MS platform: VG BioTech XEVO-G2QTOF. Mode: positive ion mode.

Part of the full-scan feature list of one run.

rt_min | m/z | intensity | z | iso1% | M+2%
11.18 | 723.456 | 4.2e2 | - | - | -
11.18 | 483.409 | 3.8e2 | - | - | -
11.18 | 615.403 | 3.1e2 | - | - | -
11.18 | 355.284 | 3.6e2 | - | - | -
11.18 | 271.185 | 3.4e2 | - | - | -
11.18 | 669.250 | 3.3e2 | - | - | -
11.19 | 1240.530 | 5.0e2 | - | - | -
11.19 | 665.258 | 4.6e2 | 1 | 37 | -
11.19 | 643.247 | 4.0e2 | - | - | -
11.19 | 665.265 | 2.8e2 | 1 | 62 | -
11.19 | 217.104 | 3.2e2 | - | - | -
11.19 | 615.411 | 3.0e2 | - | - | -
11.19 | 663.466 | 2.9e2 | - | - | -
11.19 | 653.262 | 4.5e2 | 1 | 55 | -
11.20 | 149.024 | 3.2e2 | - | - | -
11.20 | 130.157 | 2.9e2 | - | - | -
11.20 | 1279.492 | 5.3e2 | 1 | 46 | -
11.20 | 643.258 | 4.6e2 | 1 | 44 | -
11.20 | 669.257 | 3.7e2 | 1 | 60 | -
11.20 | 215.126 | 3.0e2 | - | - | -
11.20 | 548.360 | 2.8e2 | - | - | -
11.20 | 271.192 | 6.1e2 | - | - | -
11.20 | 102.125 | 3.2e2 | - | - | -
11.21 | 438.389 | 2.9e2 | - | - | -
11.21 | 375.213 | 4.1e2 | 1 | 17 | -
11.21 | 421.349 | 3.5e2 | - | - | -
11.21 | 615.495 | 3.7e2 | - | - | -
11.21 | 504.341 | 3.2e2 | - | - | -
11.21 | 355.279 | 4.8e2 | - | - | -
11.21 | 102.128 | 3.5e2 | - | - | -
11.21 | 158.097 | 3.3e2 | - | - | -
11.21 | 531.387 | 3.2e2 | - | - | -
11.21 | 702.532 | 2.7e2 | - | - | -
11.22 | 217.109 | 3.3e2 | - | - | -
11.22 | 679.434 | 5.5e2 | - | - | -
11.22 | 614.477 | 4.3e2 | - | - | -
11.22 | 391.283 | 2.8e2 | - | - | -
11.22 | 354.285 | 3.8e2 | - | - | -
11.22 | 527.435 | 2.6e2 | - | - | -
11.22 | 271.278 | 5.1e2 | - | - | -
11.22 | 289.138 | 3.0e2 | - | - | -
11.23 | 438.371 | 2.9e2 | - | - | -
11.23 | 265.252 | 5.0e2 | - | - | -
11.23 | 271.288 | 3.8e2 | - | - | -
11.25 | 658.507 | 3.6e2 | - | - | -
11.25 | 102.128 | 3.1e2 | - | - | -
11.25 | 415.287 | 5.1e2 | - | - | -
11.25 | 438.384 | 3.7e2 | - | - | -
11.25 | 559.088 | 4.2e2 | - | - | -
11.25 | 355.287 | 3.2e2 | - | - | -
11.25 | 130.158 | 3.5e2 | - | - | -
11.25 | 591.400 | 3.4e2 | - | - | -
11.26 | 338.341 | 3.3e2 | - | - | -
11.26 | 359.243 | 3.3e2 | - | - | -
11.26 | 558.086 | 3.2e2 | - | - | -
11.26 | 284.298 | 2.9e2 | - | - | -
11.26 | 182.190 | 6.2e2 | - | - | -
11.26 | 503.339 | 5.6e2 | - | - | -
11.26 | 594.284 | 4.6e2 | - | - | -
11.26 | 487.362 | 4.2e2 | - | - | -
11.26 | 615.488 | 2.8e2 | - | - | -
11.26 | 723.466 | 4.1e2 | - | - | -
11.27 | 130.161 | 3.2e2 | - | - | -
11.27 | 548.363 | 2.6e2 | - | - | -
11.27 | 284.292 | 2.8e2 | - | - | -
11.27 | 245.113 | 4.9e2 | - | - | -
11.27 | 538.159 | 3.7e2 | - | - | -
11.27 | 504.334 | 3.2e2 | - | - | -
11.27 | 371.253 | 5.3e2 | - | - | -
11.27 | 289.142 | 3.3e2 | - | - | -
11.27 | 620.254 | 3.1e2 | - | - | -
11.27 | 375.209 | 5.6e2 | - | - | -
11.27 | 287.161 | 4.1e2 | - | - | -
11.27 | 658.512 | 3.2e2 | - | - | -
11.27 | 236.167 | 3.0e2 | - | - | -
11.27 | 235.183 | 2.9e2 | - | - | -
11.27 | 592.262 | 2.7e2 | - | - | -
11.28 | 635.407 | 5.8e2 | - | - | -
11.28 | 187.126 | 2.8e2 | - | - | -
11.28 | 558.085 | 6.4e2 | - | - | -
11.28 | 249.201 | 3.0e2 | - | - | -
11.28 | 526.428 | 5.5e2 | - | - | -
11.28 | 537.176 | 4.3e2 | - | - | -
11.28 | 547.366 | 5.8e2 | - | - | -
11.29 | 287.167 | 5.5e2 | - | - | -
11.29 | 415.287 | 5.4e2 | - | - | -
11.29 | 391.279 | 2.8e2 | - | - | -
11.29 | 636.419 | 2.7e2 | - | - | -
11.29 | 355.284 | 3.7e2 | - | - | -
11.29 | 559.084 | 5.4e2 | - | - | -
11.29 | 245.117 | 4.1e2 | 1 | 25 | -
11.29 | 538.164 | 3.8e2 | - | - | -
11.29 | 570.455 | 4.1e2 | - | - | -
11.29 | 429.247 | 3.3e2 | - | - | -
11.29 | 377.322 | 3.5e2 | - | - | -
11.29 | 621.259 | 3.4e2 | - | - | -
11.29 | 504.338 | 2.7e2 | - | - | -
11.29 | 231.099 | 2.6e2 | - | - | -
11.30 | 487.371 | 3.8e2 | - | - | -
11.30 | 270.278 | 3.3e2 | - | - | -
11.30 | 355.280 | 3.3e2 | - | - | -
11.30 | 173.077 | 2.8e2 | - | - | -
11.30 | 621.273 | 2.7e2 | - | - | -
11.30 | 558.103 | 3.5e2 | - | - | -
11.30 | 272.189 | 3.1e2 | - | - | -
11.30 | 503.328 | 5.3e2 | - | - | -
11.30 | 130.159 | 3.2e2 | - | - | -
11.31 | 215.125 | 6.3e2 | - | - | -
11.31 | 559.099 | 3.2e2 | - | - | -
11.31 | 614.470 | 2.6e2 | - | - | -
11.31 | 635.413 | 6.1e2 | - | - | -
11.31 | 443.342 | 3.6e2 | - | - | -
11.31 | 102.126 | 3.5e2 | - | - | -
11.31 | 526.436 | 3.3e2 | - | - | -
11.31 | 438.375 | 2.6e2 | - | - | -
11.32 | 536.171 | 4.4e2 | - | - | -
11.32 | 217.111 | 2.7e2 | - | - | -
11.32 | 355.285 | 6.0e2 | - | - | -
11.32 | 482.400 | 4.3e2 | - | - | -
11.32 | 724.468 | 2.8e2 | - | - | -
11.32 | 531.395 | 2.8e2 | - | - | -
11.32 | 158.097 | 2.8e2 | - | - | -
11.32 | 559.098 | 2.6e2 | - | - | -
11.32 | 371.255 | 5.0e2 | 1 | 21 | -
11.32 | 271.279 | 2.8e2 | - | - | -
11.32 | 170.097 | 4.4e2 | - | - | -
11.32 | 438.382 | 4.1e2 | - | - | -
11.33 | 635.405 | 4.9e2 | - | - | -
11.33 | 723.458 | 3.2e2 | - | - | -
11.33 | 391.283 | 3.0e2 | - | - | -
11.33 | 548.359 | 2.8e2 | 1 | 40 | -
11.33 | 359.241 | 2.8e2 | 1 | 40 | -
11.33 | 158.094 | 2.6e2 | - | - | -
11.33 | 679.439 | 5.0e2 | - | - | -
11.33 | 459.307 | 6.5e2 | - | - | -
11.33 | 182.190 | 5.1e2 | - | - | -
11.33 | 112.088 | 4.2e2 | - | - | -
11.33 | 289.141 | 3.5e2 | - | - | -
11.33 | 231.106 | 3.4e2 | - | - | -
11.34 | 526.432 | 3.4e2 | - | - | -
11.34 | 429.234 | 2.8e2 | - | - | -
11.34 | 548.366 | 2.6e2 | - | - | -
11.34 | 570.456 | 3.7e2 | - | - | -
11.34 | 171.154 | 3.5e2 | - | - | -
11.34 | 233.077 | 4.0e2 | - | - | -
11.35 | 599.408 | 5.3e2 | - | - | -
11.35 | 661.408 | 2.6e2 | - | - | -
11.35 | 174.127 | 5.8e2 | - | - | -
11.36 | 547.347 | 3.5e2 | - | - | -
11.36 | 600.413 | 2.8e2 | - | - | -
11.36 | 479.275 | 2.7e2 | - | - | -
11.36 | 399.301 | 3.3e2 | - | - | -
11.37 | 339.338 | 3.1e2 | - | - | -
11.37 | 371.251 | 4.9e2 | - | - | -
11.37 | 289.139 | 4.3e2 | - | - | -
11.37 | 359.239 | 3.2e2 | - | - | -
11.37 | 115.085 | 3.1e2 | - | - | -
11.37 | 104.107 | 2.8e2 | - | - | -
11.37 | 591.389 | 6.0e2 | - | - | -
11.37 | 482.406 | 3.9e2 | - | - | -
11.37 | 407.327 | 3.0e2 | - | - | -
11.37 | 399.307 | 3.4e2 | - | - | -
11.38 | 424.302 | 6.2e2 | - | - | -
11.38 | 371.256 | 5.1e2 | - | - | -
11.38 | 170.095 | 3.7e2 | - | - | -
11.38 | 102.127 | 3.2e2 | - | - | -
11.38 | 407.336 | 2.7e2 | - | - | -
11.38 | 182.192 | 4.7e2 | 1 | 16 | -
11.38 | 723.462 | 3.3e2 | - | - | -
11.38 | 354.281 | 2.9e2 | - | - | -
11.39 | 658.505 | 2.6e2 | - | - | -
11.39 | 429.236 | 4.6e2 | - | - | -
11.39 | 289.145 | 4.1e2 | - | - | -
11.39 | 473.322 | 3.0e2 | - | - | -
11.39 | 415.284 | 4.8e2 | 1 | 39 | -
11.39 | 391.286 | 2.9e2 | - | - | -
11.40 | 679.438 | 3.7e2 | - | - | -
11.40 | 399.306 | 2.9e2 | - | - | -
11.40 | 385.272 | 4.8e2 | - | - | -
11.40 | 146.982 | 4.3e2 | - | - | -
11.40 | 231.101 | 4.0e2 | - | - | -
11.40 | 355.281 | 3.0e2 | - | - | -
11.40 | 262.179 | 2.7e2 | - | - | -
11.41 | 385.348 | 3.6e2 | - | - | -
11.41 | 407.329 | 3.3e2 | - | - | -
11.41 | 170.096 | 4.5e2 | - | - | -
11.41 | 429.294 | 3.4e2 | - | - | -
11.41 | 526.423 | 2.8e2 | - | - | -
11.41 | 473.316 | 2.7e2 | - | - | -
11.41 | 429.230 | 2.7e2 | - | - | -
11.41 | 233.083 | 2.8e2 | - | - | -
11.41 | 371.257 | 4.5e2 | - | - | -
11.41 | 429.238 | 4.1e2 | - | - | -
11.42 | 548.361 | 3.0e2 | - | - | -
11.42 | 415.280 | 6.1e2 | - | - | -
11.42 | 217.108 | 3.4e2 | - | - | -
11.42 | 635.413 | 3.9e2 | - | - | -
11.42 | 158.093 | 2.9e2 | - | - | -
11.43 | 339.341 | 3.5e2 | - | - | -
11.43 | 149.022 | 2.7e2 | - | - | -
